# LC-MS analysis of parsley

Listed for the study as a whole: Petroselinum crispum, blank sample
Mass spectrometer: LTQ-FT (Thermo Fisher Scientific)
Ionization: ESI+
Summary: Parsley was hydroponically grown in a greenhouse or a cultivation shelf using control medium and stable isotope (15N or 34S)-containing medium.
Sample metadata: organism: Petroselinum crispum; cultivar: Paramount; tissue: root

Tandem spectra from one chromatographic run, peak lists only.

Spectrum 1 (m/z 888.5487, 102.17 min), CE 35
610.3167 100
609.3287 44
550.3577 43
549.3389 18
860.7766 15
537.2752 10
608.3439 8
856.6328 8
578.4430 5
538.3445 5

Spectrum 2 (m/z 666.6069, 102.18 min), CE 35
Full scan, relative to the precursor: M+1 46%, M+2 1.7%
649.6304 100
648.8499 65
389.3636 29
631.6437 25
607.3782 25
515.5668 23
337.3140 21
650.5844 18
190.9805 15
525.4482 12

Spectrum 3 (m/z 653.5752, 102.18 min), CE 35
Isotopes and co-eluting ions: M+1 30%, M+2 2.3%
593.3633 100
383.4081 41
594.4628 24
635.7151 19
625.5047 14
355.2859 12
634.9427 11
401.4926 10
201.1439 10
389.1318 7

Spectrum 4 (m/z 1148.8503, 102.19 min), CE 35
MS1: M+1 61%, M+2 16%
851.4663 100
1113.5830 68
875.5692 36
575.6271 30
1095.7079 19
887.6489 18
1077.6302 15
777.4490 11
337.3445 8
649.5228 5

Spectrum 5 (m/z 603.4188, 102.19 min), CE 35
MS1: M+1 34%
585.4590 100
409.3253 15
584.6210 10
567.6786 7
477.4003 6
426.3743 5
425.4524 5
451.3168 5
557.5284 5
259.3078 4

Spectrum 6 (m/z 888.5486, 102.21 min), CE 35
610.3437 100
550.3825 44
609.4068 39
860.7335 18
549.3204 16
608.7214 14
856.6595 9
537.3137 7
566.4193 6
538.2481 4

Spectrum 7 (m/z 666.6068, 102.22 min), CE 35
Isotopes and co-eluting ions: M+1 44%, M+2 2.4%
648.7033 100
647.9609 59
606.2941 40
607.4338 24
465.3434 21
634.6316 19
582.4059 14
649.7309 14
321.2329 13
490.5298 11

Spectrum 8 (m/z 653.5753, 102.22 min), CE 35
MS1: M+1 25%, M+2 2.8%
593.4210 100
383.2833 43
635.7508 26
594.4125 22
401.1501 21
625.3958 18
634.8737 16
215.1373 13
369.3056 11
389.2080 9

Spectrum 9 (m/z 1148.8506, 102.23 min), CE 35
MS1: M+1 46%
1113.5472 100
851.4418 90
875.5277 37
575.6257 23
1095.8567 23
887.7413 23
777.4420 12
857.4712 9
1059.6794 8
649.5199 6

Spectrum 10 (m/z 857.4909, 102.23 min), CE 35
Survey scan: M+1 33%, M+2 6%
631.3836 100
619.4479 26
601.3832 25
839.7551 24
577.3167 21
687.8471 14
838.5728 11
797.7336 11
798.5964 10
377.3275 9

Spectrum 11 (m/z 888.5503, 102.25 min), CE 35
610.3382 100
609.3860 47
550.3660 46
549.3671 16
860.7623 15
608.5386 11
537.3197 7
566.4273 7
856.6593 7
538.2881 5

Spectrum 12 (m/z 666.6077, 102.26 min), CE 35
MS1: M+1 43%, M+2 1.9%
648.7507 100
647.7425 57
607.3635 37
616.6173 29
608.4260 19
639.4786 16
620.6307 14
430.4048 13
574.8722 13
649.5182 13

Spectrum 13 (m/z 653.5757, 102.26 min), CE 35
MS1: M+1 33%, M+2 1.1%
593.3399 100
383.3599 85
635.6658 22
594.3956 21
401.2546 19
389.2675 17
355.3176 16
634.7715 15
201.0086 14
625.3655 13

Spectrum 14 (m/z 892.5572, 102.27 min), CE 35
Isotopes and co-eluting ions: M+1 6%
613.3513 100
612.3950 96
552.3992 42
863.6790 36
553.3762 35
611.3902 28
551.3694 14
614.4615 12
864.7054 7
554.4595 6

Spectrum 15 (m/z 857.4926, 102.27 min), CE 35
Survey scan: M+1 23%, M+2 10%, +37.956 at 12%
631.3384 100
601.3672 40
839.5583 23
838.8464 22
619.0587 20
797.7492 10
830.0733 9
561.5477 9
595.4198 8
577.4553 7

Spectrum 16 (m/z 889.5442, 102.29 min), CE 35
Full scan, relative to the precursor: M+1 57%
612.3627 100
611.3929 63
552.4410 39
551.4506 28
862.7025 26
613.3409 8
553.4077 3
863.7260 3
580.4202 3
584.4832 3

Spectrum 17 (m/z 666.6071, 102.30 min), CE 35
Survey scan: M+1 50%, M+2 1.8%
648.6885 100
647.6571 39
607.2729 24
616.5930 18
617.6021 18
562.4728 18
621.3923 17
609.3099 12
599.4239 11
343.2294 10

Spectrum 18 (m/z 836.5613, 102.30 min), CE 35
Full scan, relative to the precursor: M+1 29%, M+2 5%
639.3382 100
818.2440 89
580.2640 55
264.1395 55
501.1471 51
404.3754 51
733.3203 45
810.2088 44
790.7728 41
682.5613 38

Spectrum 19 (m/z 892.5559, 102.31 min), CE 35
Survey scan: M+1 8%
613.3348 100
612.3858 98
552.3746 42
553.3846 37
863.6218 35
611.3682 31
551.3677 17
614.3634 10
864.7485 8
554.4772 5

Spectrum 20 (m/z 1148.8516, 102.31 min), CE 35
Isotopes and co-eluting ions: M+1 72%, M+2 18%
851.5460 100
1113.6595 92
875.5945 36
1112.4236 20
1077.6091 17
1088.0989 16
887.8523 15
327.2442 15
868.5952 12
575.1642 11

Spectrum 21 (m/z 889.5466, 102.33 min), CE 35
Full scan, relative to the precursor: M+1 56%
612.3986 100
611.5941 81
552.4211 48
551.4120 31
862.7103 31
613.4244 14
610.8210 8
863.7245 5
553.5146 5
580.4037 4

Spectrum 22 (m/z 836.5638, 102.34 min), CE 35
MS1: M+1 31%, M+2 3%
539.4435 100
819.5280 73
313.3641 73
596.8775 70
575.8723 57
755.6097 52
761.5370 43
636.5142 41
817.8273 32
337.3710 32

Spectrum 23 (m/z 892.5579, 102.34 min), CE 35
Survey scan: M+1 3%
613.3188 100
612.3868 97
552.3776 39
553.3707 38
863.6493 32
611.4088 27
551.4376 19
614.4025 15
864.6859 9
554.3381 5

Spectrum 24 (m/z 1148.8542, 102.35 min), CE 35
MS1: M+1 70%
1113.8176 100
851.4995 46
1095.8364 24
875.5240 19
1131.2535 16
1089.4233 15
1112.4758 15
966.2124 15
928.0942 13
504.9980 13

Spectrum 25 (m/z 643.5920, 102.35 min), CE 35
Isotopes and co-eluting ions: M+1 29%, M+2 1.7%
626.4451 100
599.0859 15
355.0993 14
523.2910 14
627.3691 14
419.6702 13
609.2659 12
245.1470 12
303.2361 11
502.2535 11

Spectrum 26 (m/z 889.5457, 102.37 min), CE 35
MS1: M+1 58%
612.3222 100
611.4050 63
552.4112 40
551.4461 27
862.6808 27
613.3473 9
553.4352 4
863.7056 3
584.4291 3
580.3854 3

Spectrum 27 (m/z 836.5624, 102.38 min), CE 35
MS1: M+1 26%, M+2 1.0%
337.2294 100
423.6891 88
804.6002 71
807.9287 59
819.0265 59
709.5779 56
377.1795 50
563.2440 44
740.4725 44
697.4654 41

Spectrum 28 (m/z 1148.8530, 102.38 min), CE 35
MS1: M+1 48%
851.6248 100
1113.7319 80
875.4576 50
783.4795 41
1112.3582 29
1095.6570 29
833.2441 14
532.6964 13
575.8381 12
580.3892 12

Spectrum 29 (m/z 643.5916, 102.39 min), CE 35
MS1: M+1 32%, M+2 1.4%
626.5567 100
599.0551 27
612.7397 21
627.5169 21
517.5574 21
613.3748 20
477.0922 19
533.5734 17
220.9824 17
570.7171 16

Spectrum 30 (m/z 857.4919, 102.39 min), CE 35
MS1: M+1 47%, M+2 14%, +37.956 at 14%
631.3854 100
601.2792 49
577.4127 35
839.6631 20
619.3647 18
813.1989 10
427.5069 9
784.6400 7
440.4581 7
583.2342 6

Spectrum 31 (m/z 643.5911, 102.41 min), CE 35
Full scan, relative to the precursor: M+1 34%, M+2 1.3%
613.1865 100
608.4846 88
599.3568 57
612.5618 45
563.4838 43
391.4558 34
419.8098 32
327.3120 31
626.7272 31
577.5643 30

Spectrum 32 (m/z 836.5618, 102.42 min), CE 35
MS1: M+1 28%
539.6132 100
575.6792 78
563.2585 78
337.3904 65
801.8278 45
575.0049 28
777.6595 27
693.6397 27
819.1981 23
647.7290 21

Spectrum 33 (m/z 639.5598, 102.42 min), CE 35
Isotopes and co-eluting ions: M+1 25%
621.5812 100
389.3144 72
611.6092 59
620.9671 49
407.1293 44
371.2736 32
369.3690 23
406.4987 12
445.5154 11
622.3842 11

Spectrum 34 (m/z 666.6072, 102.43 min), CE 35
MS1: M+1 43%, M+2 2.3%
650.0448 100
618.4267 82
619.2912 38
650.6862 35
636.4619 28
608.3950 26
348.3824 23
439.2116 20
637.5753 18
390.4426 17

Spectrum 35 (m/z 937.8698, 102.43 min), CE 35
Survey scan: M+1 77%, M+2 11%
417.2214 100
458.2845 20
669.8444 13
905.3371 11
702.5555 9
685.7953 9
543.4004 8
879.0209 6
413.1783 6
883.5943 5

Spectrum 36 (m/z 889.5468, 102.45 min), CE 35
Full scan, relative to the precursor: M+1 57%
611.3983 100
551.4120 48
610.5511 26
861.6779 19
550.5825 9
609.5727 4
583.4427 4
860.8564 3
579.3829 3

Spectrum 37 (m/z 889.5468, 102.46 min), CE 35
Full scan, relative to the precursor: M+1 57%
611.2873 100
551.3772 41
612.3291 18
861.6945 16
552.3802 9
862.7544 5
583.4377 3
579.3743 2

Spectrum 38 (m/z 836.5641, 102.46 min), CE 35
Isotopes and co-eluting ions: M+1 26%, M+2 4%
313.3044 100
539.3943 71
575.5674 55
337.3372 41
563.2229 29
819.5303 27
747.4900 12
576.7722 12
331.0214 11
777.8611 10

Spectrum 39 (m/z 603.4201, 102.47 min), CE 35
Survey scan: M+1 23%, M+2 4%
585.3874 100
409.2625 59
345.4022 25
328.2943 11
586.5456 4
327.3331 3
567.6894 3
568.4803 3
426.4843 3
286.3087 2

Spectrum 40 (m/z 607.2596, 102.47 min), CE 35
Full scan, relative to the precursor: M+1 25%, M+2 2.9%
547.3524 100
579.3730 90
519.5021 13
580.4820 13
548.4111 12
589.4328 9
487.3737 5
588.7051 5
561.5038 4
575.3317 4

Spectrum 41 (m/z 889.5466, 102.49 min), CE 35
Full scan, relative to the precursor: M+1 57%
611.3630 100
551.4524 49
610.6317 29
861.7200 19
550.5911 10
609.7012 5
860.9323 4
583.5333 4
579.4453 3

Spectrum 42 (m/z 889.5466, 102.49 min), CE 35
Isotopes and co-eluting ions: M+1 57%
611.2895 100
551.3838 40
612.3345 19
861.6855 15
552.3841 9
862.7620 6
583.3972 3
579.3239 3

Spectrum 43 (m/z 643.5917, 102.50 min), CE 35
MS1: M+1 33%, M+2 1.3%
612.2798 100
625.3882 29
483.4189 12
597.6290 11
356.1161 10
586.2261 9
302.3373 8
568.2726 7
553.1471 7
611.2305 7

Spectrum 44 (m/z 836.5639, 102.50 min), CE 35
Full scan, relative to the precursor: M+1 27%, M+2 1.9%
313.3035 100
575.5306 87
337.3945 63
539.2630 60
801.6157 23
540.4595 21
819.8194 18
794.7828 17
563.6015 17
576.7435 13

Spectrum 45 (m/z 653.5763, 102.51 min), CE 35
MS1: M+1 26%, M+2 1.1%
383.2671 100
594.3403 76
401.1826 31
201.0608 29
389.3204 26
355.3491 19
635.8464 18
215.1395 18
384.2522 18
636.8452 16

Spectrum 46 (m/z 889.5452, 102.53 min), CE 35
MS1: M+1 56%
611.3557 100
551.4218 46
610.6519 26
861.7466 19
550.6769 12
609.7960 7
583.4150 4
860.8018 3
579.4286 3

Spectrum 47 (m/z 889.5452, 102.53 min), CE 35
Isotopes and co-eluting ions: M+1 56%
611.2816 100
551.3787 41
612.3254 17
861.7281 16
552.3952 8
862.7555 5
583.4702 3
579.3956 2

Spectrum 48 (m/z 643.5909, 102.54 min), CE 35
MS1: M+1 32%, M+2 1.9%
612.2360 100
625.4993 50
615.5424 29
597.8010 22
611.5577 14
626.4568 12
527.2950 11
573.0236 10
459.3129 10
371.0270 10

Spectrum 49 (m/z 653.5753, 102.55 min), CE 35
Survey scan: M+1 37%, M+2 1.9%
383.3954 100
594.3869 69
401.2064 41
384.4027 24
201.1695 24
389.3348 23
369.3468 20
215.0584 19
402.4808 17
636.6639 17

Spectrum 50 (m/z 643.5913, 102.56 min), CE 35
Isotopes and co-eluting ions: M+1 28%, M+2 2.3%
612.4418 100
625.3560 73
611.8239 30
626.4756 30
615.5485 25
445.5466 21
429.4768 15
576.3006 15
355.2003 14
266.9862 10

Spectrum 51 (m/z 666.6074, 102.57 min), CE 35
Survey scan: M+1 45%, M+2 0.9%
648.7458 100
649.6734 63
631.4783 19
607.3020 10
639.2493 9
409.3344 9
353.4374 9
479.2309 7
329.3297 6
405.3289 5

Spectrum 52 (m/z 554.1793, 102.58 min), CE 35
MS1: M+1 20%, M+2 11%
536.3770 100
535.4016 87
481.3828 50
486.2576 28
504.5715 28
482.3350 26
526.3605 25
479.4316 24
537.4272 20
507.8243 17

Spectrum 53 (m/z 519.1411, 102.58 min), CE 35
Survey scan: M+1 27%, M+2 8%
501.6812 100
501.0666 75
476.4724 72
271.0603 60
473.3849 54
487.3696 50
491.7304 50
193.1685 48
349.3819 36
224.2682 36

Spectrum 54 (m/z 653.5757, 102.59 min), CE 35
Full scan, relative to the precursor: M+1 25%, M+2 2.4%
383.3005 100
594.4542 46
401.3171 39
384.3801 29
389.3222 25
201.0309 18
355.3865 17
636.5667 15
635.5483 15
215.0447 14

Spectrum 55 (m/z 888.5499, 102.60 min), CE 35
610.3503 100
609.5102 55
550.3505 44
860.7665 18
549.3363 17
537.3116 11
856.6027 10
608.4940 10
566.3366 6
611.3762 5

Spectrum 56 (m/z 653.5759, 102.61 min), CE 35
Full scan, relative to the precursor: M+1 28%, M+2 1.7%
593.3491 100
383.3970 52
594.4013 29
635.7061 17
634.7001 16
401.3170 13
201.1114 10
625.4177 8
389.3296 8
355.3913 7

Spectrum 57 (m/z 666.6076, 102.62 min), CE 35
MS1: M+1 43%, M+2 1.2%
648.7288 100
649.5914 67
607.2125 16
391.4435 7
500.5118 7
407.2357 6
635.4372 6
565.0556 6
389.2504 6
551.5784 6

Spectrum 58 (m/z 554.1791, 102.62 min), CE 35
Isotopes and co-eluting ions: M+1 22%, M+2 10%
535.4044 100
536.3637 60
504.3751 43
537.2260 40
486.5209 39
458.4991 21
482.3852 20
481.4816 18
523.2599 18
343.0571 17

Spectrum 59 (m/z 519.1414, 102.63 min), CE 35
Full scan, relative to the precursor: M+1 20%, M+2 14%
296.3589 100
268.3144 87
501.3182 47
487.2440 31
500.3251 31
447.3961 17
469.3519 16
377.7819 16
502.8225 13
281.1901 12

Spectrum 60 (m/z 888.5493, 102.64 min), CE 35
610.3142 100
550.3790 41
609.3356 38
860.7573 15
549.3922 15
537.3120 9
856.5705 9
608.4612 8
538.3162 5
566.3947 5

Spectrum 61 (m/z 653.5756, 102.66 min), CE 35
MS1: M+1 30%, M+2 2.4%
593.3798 100
383.3472 53
594.3942 27
635.5811 24
401.3444 20
355.3431 14
201.0623 12
215.0397 11
389.2797 11
634.6643 10

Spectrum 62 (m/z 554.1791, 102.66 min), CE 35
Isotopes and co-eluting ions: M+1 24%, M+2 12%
535.3104 100
536.3639 69
486.5309 56
504.3286 28
537.2888 24
517.3821 16
480.2261 15
445.4797 14
482.1907 14
279.2671 13

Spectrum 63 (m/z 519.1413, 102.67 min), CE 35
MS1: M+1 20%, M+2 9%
501.5609 100
500.5742 56
251.1096 46
487.3668 46
271.1893 45
361.2528 42
473.3212 39
281.1652 38
469.2487 33
503.0197 27

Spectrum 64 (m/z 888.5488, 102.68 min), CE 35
610.3636 100
609.4788 57
550.3651 48
860.6899 23
549.4618 19
608.5500 11
537.3187 10
856.5292 9
566.4091 7
538.3336 6

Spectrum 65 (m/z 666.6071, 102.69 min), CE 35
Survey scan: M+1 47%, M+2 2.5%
647.7192 100
648.7448 49
607.3878 3
634.8250 3
334.7359 3
617.2859 3

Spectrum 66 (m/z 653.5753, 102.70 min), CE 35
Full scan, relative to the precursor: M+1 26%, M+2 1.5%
593.4418 100
383.4025 57
401.2030 27
594.4784 24
635.6403 22
625.3935 18
634.7479 13
369.3599 12
389.4332 10
218.9867 9

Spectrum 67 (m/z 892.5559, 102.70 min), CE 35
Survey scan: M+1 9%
613.3506 100
612.3998 87
552.3874 43
553.3926 35
611.4799 34
863.6350 32
551.3675 16
614.4348 13
864.7047 7
554.3849 4

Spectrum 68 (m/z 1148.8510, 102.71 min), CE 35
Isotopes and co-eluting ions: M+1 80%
851.4229 100
1113.6487 88
875.6249 40
1095.7904 30
575.5579 29
887.7305 19
765.5271 9
777.4948 9
1059.4238 8
1077.8373 8

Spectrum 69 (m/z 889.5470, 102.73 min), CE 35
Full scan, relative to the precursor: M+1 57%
612.3962 100
611.5818 79
552.4404 44
551.4301 32
862.6514 30
610.8638 8
613.4308 8
553.4127 4
584.4911 3
863.7940 3

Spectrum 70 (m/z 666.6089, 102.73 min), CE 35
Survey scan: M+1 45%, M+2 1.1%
647.7192 100
648.6075 60
335.3004 11
634.5159 9
606.0006 7
609.0958 6
554.1694 3
584.9943 3
607.2371 3
505.7021 2

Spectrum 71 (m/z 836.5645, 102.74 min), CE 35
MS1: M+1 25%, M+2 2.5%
539.3151 100
313.3022 97
575.6474 64
563.3611 41
365.3437 16
607.3727 15
610.3154 14
485.3650 13
588.5048 12
819.6257 11

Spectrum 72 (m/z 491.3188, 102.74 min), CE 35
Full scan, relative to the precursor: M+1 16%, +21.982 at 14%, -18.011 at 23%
473.4015 100
463.3578 39
464.3612 26
435.4431 20
434.2523 16
474.4797 14
433.5056 13
379.4182 12
239.1313 10
431.4767 10

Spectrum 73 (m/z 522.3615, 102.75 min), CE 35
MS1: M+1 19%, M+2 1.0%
451.4414 100
450.5375 58
494.3187 34
467.5009 28
270.2816 23
479.4025 23
495.3380 21
423.3101 20
298.3025 20
504.4590 20

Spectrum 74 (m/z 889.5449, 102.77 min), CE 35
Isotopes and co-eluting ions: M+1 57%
612.3412 100
611.3799 63
552.3902 39
551.4469 28
862.6351 27
613.3339 11
863.6959 4
553.3676 4
584.4059 3
580.3892 2

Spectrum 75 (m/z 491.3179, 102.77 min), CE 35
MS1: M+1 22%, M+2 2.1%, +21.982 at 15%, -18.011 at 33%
473.3597 100
464.3699 45
462.9751 39
269.2843 25
435.4470 24
455.4107 22
391.1727 20
149.1944 19
380.4233 15
307.3002 15

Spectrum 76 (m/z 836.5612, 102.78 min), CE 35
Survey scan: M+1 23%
575.5167 100
313.3379 96
539.3320 48
818.9597 32
563.2675 29
786.8190 26
800.0892 25
576.1384 21
616.6879 21
819.7009 20

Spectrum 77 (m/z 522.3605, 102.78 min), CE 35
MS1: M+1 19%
451.4175 100
450.2605 47
494.2579 41
423.3751 36
503.7753 34
466.3446 28
467.4212 28
495.2950 23
296.7598 20
478.4184 15

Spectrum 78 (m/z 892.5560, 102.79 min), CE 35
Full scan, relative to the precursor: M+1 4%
613.3743 100
612.3757 83
552.3726 40
553.3401 35
863.6266 32
611.5324 30
614.3503 16
551.3344 15
864.7866 8
554.3353 6

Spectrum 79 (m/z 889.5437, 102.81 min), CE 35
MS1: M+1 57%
612.3682 100
611.3887 63
552.4144 40
551.4349 28
862.6530 27
613.3194 6
863.7560 3
584.4727 3
553.4213 3
580.4100 3

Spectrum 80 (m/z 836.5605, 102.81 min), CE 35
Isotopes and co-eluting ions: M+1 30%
313.3250 100
575.5609 76
539.3416 48
337.3853 29
563.4055 27
642.2785 22
407.2433 13
777.9106 13
353.0328 13
593.2236 12

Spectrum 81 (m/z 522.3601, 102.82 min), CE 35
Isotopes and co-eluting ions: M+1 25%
451.3836 100
270.3315 32
467.3571 24
466.3194 19
450.2823 18
495.5451 15
494.3070 15
423.3817 14
491.1291 12
296.2583 12

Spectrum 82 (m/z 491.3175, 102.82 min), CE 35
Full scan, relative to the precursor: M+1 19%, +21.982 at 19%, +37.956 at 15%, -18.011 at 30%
473.4594 100
463.3618 70
472.7144 63
435.2648 32
377.4600 23
433.4253 21
367.1233 15
464.2828 15
253.0639 14
391.4551 13

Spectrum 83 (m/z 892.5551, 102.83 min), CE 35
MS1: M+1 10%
613.3326 100
612.3962 93
552.3664 44
553.3619 37
863.6489 30
611.3450 27
614.3450 18
551.4068 14
864.7990 9
554.3325 5

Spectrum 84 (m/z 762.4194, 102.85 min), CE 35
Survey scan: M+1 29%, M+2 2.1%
392.4000 100
687.4128 69
610.3117 52
744.5223 43
518.4570 33
461.3321 32
500.5222 15
350.3412 14
443.2171 13
535.4292 13

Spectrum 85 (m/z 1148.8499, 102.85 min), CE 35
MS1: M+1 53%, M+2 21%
1113.6558 100
575.6229 56
850.8309 31
1087.9137 26
1036.8585 22
887.3394 21
1095.9939 20
586.4918 18
851.5470 17
1102.8582 13

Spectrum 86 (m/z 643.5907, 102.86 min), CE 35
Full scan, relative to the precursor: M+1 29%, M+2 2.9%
626.5711 100
627.3536 54
609.2098 21
569.7892 17
516.4814 16
491.2828 14
584.1642 14
269.1126 12
323.2591 12
545.5989 11

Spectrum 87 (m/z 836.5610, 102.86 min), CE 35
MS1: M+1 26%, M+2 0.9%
313.3419 100
575.6857 88
539.3944 70
563.4218 36
801.4260 36
819.6397 19
465.3099 14
336.3766 11
314.3561 10
447.0217 10

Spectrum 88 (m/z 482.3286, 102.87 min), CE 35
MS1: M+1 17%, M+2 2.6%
391.3777 100
433.0842 23
373.3071 15
451.3293 15
465.2813 7
464.3900 7
422.4448 6
424.4753 3
445.8429 3
283.2209 2

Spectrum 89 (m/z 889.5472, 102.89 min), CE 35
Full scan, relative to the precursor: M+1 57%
611.3779 100
551.3980 47
610.5532 27
861.7348 18
550.5710 10
609.5479 5
860.8555 4
583.3920 3
579.4536 3

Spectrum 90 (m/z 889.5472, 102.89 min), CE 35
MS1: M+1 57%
611.3071 100
551.3724 41
612.3331 16
861.6683 15
552.4598 8
862.6701 5
579.3542 3
583.4544 3

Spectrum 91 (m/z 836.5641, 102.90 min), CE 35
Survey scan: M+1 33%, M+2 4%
539.4105 100
313.3283 87
575.5493 64
337.3191 40
801.4573 29
819.4786 23
563.2720 22
802.5124 15
540.3506 10
564.3189 8

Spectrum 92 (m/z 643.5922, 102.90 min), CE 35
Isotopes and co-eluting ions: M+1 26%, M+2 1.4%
626.5963 100
595.3035 68
627.5850 54
577.1818 45
612.6856 37
239.0810 27
609.1364 26
530.3425 24
327.3196 22
413.3124 22

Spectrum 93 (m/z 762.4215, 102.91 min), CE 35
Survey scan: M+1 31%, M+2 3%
392.3721 100
687.5710 74
744.5451 60
518.3845 54
610.3843 53
461.3525 30
535.2272 18
743.5121 17
374.3739 15
548.2677 12

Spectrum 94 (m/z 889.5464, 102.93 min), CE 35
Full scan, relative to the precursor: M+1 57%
611.3884 100
551.4526 48
610.5911 28
861.7108 18
550.6581 10
860.9193 4
583.4620 4
609.4295 4
579.4359 3

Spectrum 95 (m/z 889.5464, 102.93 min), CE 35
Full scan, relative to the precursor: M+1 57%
611.3942 100
551.3679 45
612.3370 18
861.7148 17
552.3927 8
610.4760 8
862.6947 5
583.4091 3
579.4198 3

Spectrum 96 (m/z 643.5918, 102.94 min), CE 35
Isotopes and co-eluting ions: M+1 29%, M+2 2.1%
413.3483 100
625.4804 70
626.3749 56
348.4252 24
433.7291 22
335.4088 22
477.3291 20
583.5739 18
565.3425 17
514.5904 13

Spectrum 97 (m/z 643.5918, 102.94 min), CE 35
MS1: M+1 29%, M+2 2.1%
627.5419 100
626.3875 79
581.2369 64
613.3021 63
598.6401 51
609.5786 47
371.2112 35
515.0869 29
447.3489 28
459.3019 27

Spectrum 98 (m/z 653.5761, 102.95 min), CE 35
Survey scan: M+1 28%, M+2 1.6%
383.3536 100
594.3896 79
401.2308 34
355.3718 34
201.0478 31
384.3026 27
369.3448 21
636.6227 20
402.2849 18
626.4651 14

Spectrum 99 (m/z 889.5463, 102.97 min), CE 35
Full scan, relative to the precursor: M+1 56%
611.3834 100
551.4155 49
610.5488 27
861.5825 23
550.5565 9
609.5595 5
583.5145 4
579.3735 3

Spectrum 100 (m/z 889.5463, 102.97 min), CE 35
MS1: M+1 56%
611.2954 100
551.3908 42
612.3270 18
861.6540 16
552.3670 8
862.6718 5
583.3792 3
579.4068 3

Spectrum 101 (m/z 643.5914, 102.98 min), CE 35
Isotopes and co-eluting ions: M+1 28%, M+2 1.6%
413.2872 100
626.5285 30
625.4269 23
477.2832 18
601.6146 17
347.3725 12
372.3226 11
348.3544 11
414.3519 11
460.3727 10

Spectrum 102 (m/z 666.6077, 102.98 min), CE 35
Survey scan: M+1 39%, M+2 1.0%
649.5064 100
648.8948 57
631.4796 49
650.7255 43
623.2628 31
607.3747 26
639.5963 22
578.2896 19
632.4750 19
451.5401 17

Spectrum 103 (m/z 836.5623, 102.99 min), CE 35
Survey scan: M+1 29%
313.2661 100
539.3575 68
575.6283 45
563.3474 35
337.3038 33
801.5423 24
819.7567 20
465.2956 12
576.8049 9
540.3607 8

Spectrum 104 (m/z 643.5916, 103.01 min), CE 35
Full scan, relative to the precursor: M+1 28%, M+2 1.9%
413.3531 100
626.4328 43
477.2391 32
625.4642 20
414.4446 15
460.3796 10
435.3372 9
601.5841 9
463.4090 8
514.5323 8

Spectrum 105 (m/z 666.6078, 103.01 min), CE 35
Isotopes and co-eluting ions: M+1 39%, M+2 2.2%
649.6068 100
648.8077 31
618.5300 24
536.5679 21
650.5908 20
202.0991 17
635.6699 17
525.6656 16
493.9857 16
515.2590 15

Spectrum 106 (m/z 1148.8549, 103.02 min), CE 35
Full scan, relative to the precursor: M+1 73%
1113.7935 100
851.5817 88
875.5367 60
610.5504 31
887.8059 30
1047.8062 26
1112.5809 25
840.8154 14
496.7151 13
888.7235 12

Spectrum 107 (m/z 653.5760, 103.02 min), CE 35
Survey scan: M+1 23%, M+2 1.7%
383.3824 100
594.4858 49
201.1019 35
384.4417 32
401.3174 29
389.2800 27
355.3120 22
219.0808 21
215.0948 21
636.6375 16

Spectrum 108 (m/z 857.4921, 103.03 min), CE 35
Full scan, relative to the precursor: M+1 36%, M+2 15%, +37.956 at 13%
631.4280 100
601.3868 17
577.2834 16
619.2957 13
838.4910 7
595.2252 6
799.4432 4
393.4809 4
689.4864 4
585.3116 4

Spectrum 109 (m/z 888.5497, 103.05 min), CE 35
610.3257 100
550.3720 39
609.2932 38
860.6788 17
549.4831 15
537.3802 8
856.6664 7
566.3365 6
538.2634 5
578.3560 4

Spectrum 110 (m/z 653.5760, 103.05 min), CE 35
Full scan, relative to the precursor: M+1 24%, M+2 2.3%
593.3371 100
383.3891 44
594.3842 28
635.6063 24
355.3488 13
201.0639 11
634.8161 11
401.3917 10
625.4706 10
215.1133 9

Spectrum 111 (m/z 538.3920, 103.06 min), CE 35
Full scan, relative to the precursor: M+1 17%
299.2538 100
520.0512 67
520.7727 58
510.2938 38
492.4676 34
450.1815 21
452.4732 18
436.1621 15
467.3653 15
480.3783 15

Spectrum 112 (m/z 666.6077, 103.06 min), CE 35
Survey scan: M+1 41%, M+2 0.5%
649.5869 100
648.8141 33
607.3234 26
634.7872 25
650.4601 24
635.5314 23
582.5692 18
311.2598 18
621.4138 17
495.9033 15

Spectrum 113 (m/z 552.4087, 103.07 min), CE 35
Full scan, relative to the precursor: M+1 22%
534.4581 100
485.3633 42
475.4546 40
479.3973 39
457.4863 31
503.2949 30
480.3847 27
405.3658 26
331.3297 24
533.7388 20

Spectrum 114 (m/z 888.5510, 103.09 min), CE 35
610.3464 100
550.3872 45
609.4254 38
860.8458 15
549.3807 14
537.3845 9
856.6302 8
608.5473 6
566.3810 6
538.3115 5

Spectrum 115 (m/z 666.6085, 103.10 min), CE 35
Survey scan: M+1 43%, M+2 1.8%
648.6082 100
649.5811 74
617.4838 53
647.8711 47
603.2919 37
465.5304 33
599.7673 26
622.3549 24
630.8785 23
404.2103 21

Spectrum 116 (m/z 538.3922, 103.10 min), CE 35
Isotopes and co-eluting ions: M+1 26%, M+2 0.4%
520.6078 100
299.3617 85
519.6302 48
492.9712 35
529.2202 32
493.8233 20
316.2626 18
479.3334 18
510.1364 17
476.4546 17

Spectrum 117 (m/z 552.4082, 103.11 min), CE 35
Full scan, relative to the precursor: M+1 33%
534.2302 100
479.1854 51
485.3749 45
475.4567 36
480.4007 29
457.4985 28
503.3809 27
331.3142 25
405.4701 21
341.4059 16

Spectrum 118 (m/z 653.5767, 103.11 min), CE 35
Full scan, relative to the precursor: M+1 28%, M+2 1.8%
593.3776 100
383.4144 59
594.4749 31
634.8295 19
401.1860 19
635.6213 15
625.4189 15
215.0620 14
389.2772 12
621.3901 11
